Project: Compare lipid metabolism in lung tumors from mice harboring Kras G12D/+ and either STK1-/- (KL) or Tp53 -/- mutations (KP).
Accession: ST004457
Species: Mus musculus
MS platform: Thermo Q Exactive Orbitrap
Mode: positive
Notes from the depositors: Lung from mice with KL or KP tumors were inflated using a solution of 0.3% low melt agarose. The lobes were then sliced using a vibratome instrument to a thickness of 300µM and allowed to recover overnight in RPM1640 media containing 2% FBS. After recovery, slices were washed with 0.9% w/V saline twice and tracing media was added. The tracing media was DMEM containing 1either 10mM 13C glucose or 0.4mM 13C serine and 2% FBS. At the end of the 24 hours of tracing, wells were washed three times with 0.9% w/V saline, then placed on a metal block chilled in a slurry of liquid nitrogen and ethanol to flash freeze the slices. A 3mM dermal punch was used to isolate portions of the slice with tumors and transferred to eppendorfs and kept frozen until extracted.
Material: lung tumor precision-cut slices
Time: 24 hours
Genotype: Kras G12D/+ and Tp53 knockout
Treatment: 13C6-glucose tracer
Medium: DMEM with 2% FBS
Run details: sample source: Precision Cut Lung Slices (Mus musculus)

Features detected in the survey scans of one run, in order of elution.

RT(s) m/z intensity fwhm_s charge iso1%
683 796.549 1.5e6 5 1 47
683 736.583 1.2e6 4 - -
683 1593.094 7.7e5 14 1 83
684 753.573 7.5e6 5 - -
684 752.519 4.9e6 9 - -
684 817.559 1.5e6 7 - -
684 1468.095 1.2e6 5 - -
684 1543.076 1.1e6 5 - -
684 826.590 1.1e6 7 - -
684 670.547 9.3e5 3 - -
684 669.544 7.3e5 3 - -
684 712.490 5.4e6 6 1 53
684 691.501 4.2e6 6 1 48
685 715.501 2.9e6 5 1 38
685 925.804 1.8e6 16 - -
685 690.496 1.2e6 5 - -
685 667.537 1.2e6 5 1 65
685 595.559 8.9e5 6 - -
685 591.534 3.9e6 7 1 49
685 715.574 3.5e6 6 - -
685 594.544 2.1e6 5 1 28
685 1627.089 8.3e5 7 - -
686 768.581 3.0e6 9 - -
686 858.753 1.3e6 18 1 85
686 835.529 1.2e6 12 - -
686 772.547 1.1e6 8 - -
686 1542.073 9.0e5 6 - -
686 1619.108 8.1e5 9 1 98
687 689.494 5.0e6 7 - -
687 823.748 2.6e6 10 - -
687 753.523 2.6e6 8 - -
687 1534.083 2.3e6 6 1 106
687 784.584 1.8e6 4 1 63
687 842.590 1.2e6 4 1 58
687 760.583 9.1e5 4 - -
687 814.592 8.5e5 3 - -
687 785.605 5.0e6 5 1 42
687 909.616 4.7e6 5 - -
687 564.429 1.1e6 4 - -
687 1255.787 1.1e6 4 1 65
687 826.536 1.1e6 4 1 41
687 825.693 7.7e5 6 - -
688 811.579 4.9e6 6 - -
688 516.425 2.0e6 4 - -
688 912.625 1.6e6 5 - -
688 826.727 1.1e6 9 - -
688 738.542 1.1e6 7 - -
688 741.541 8.3e5 5 - -
688 898.608 8.1e5 4 - -
688 892.589 4.2e6 5 - -
688 691.574 1.4e6 4 - -
688 728.570 1.1e6 5 - -
688 745.550 8.6e5 4 - -
689 781.573 4.3e6 7 - -
689 646.581 3.9e6 6 1 43
689 765.516 3.2e6 5 1 53
689 746.533 3.1e6 8 1 45
689 776.542 3.0e6 8 1 58
689 835.621 2.6e6 4 1 44
689 1510.084 2.3e6 5 1 67
689 818.593 1.8e6 3 - -
689 1448.067 1.6e6 6 1 97
689 729.574 1.3e6 6 - -
689 850.558 7.9e5 11 - -
689 894.598 1.7e6 5 1 82
689 897.584 1.2e6 4 - -
689 802.535 1.2e6 4 - -
690 881.577 3.7e6 4 1 39
690 1474.084 2.3e6 3 1 85
690 637.555 1.5e6 4 1 50
690 641.550 1.2e6 6 - -
690 669.516 1.0e6 6 - -
690 1499.085 9.1e5 6 - -
690 1477.093 2.3e6 3 1 60
690 540.498 1.1e6 6 - -
690 831.590 9.5e5 7 - -
690 918.605 8.9e5 4 - -
691 1512.096 3.8e6 4 1 94
691 688.527 3.2e6 6 1 41
691 898.588 1.1e6 4 - -
691 733.586 8.0e5 4 - -
691 1592.141 7.3e5 4 - -
691 709.592 7.5e6 4 - -
691 1433.104 7.0e6 4 1 97
691 1515.108 6.3e6 5 1 69
691 681.522 5.5e6 5 1 35
691 1518.119 2.3e6 5 1 54
691 1426.133 2.2e6 3 1 87
691 613.555 1.7e6 6 1 43
691 1565.116 1.3e6 7 - -
691 727.653 1.1e6 5 - -
691 641.513 1.0e6 5 - -
691 864.639 9.8e5 4 - -
692 1507.119 1.9e6 4 1 70
692 639.506 1.2e6 4 - -
692 636.496 1.1e6 5 - -
692 1412.160 7.9e5 3 - -
692 1420.188 7.4e5 2 - -
692 1483.120 7.9e6 5 1 103
692 717.620 6.5e6 5 1 31
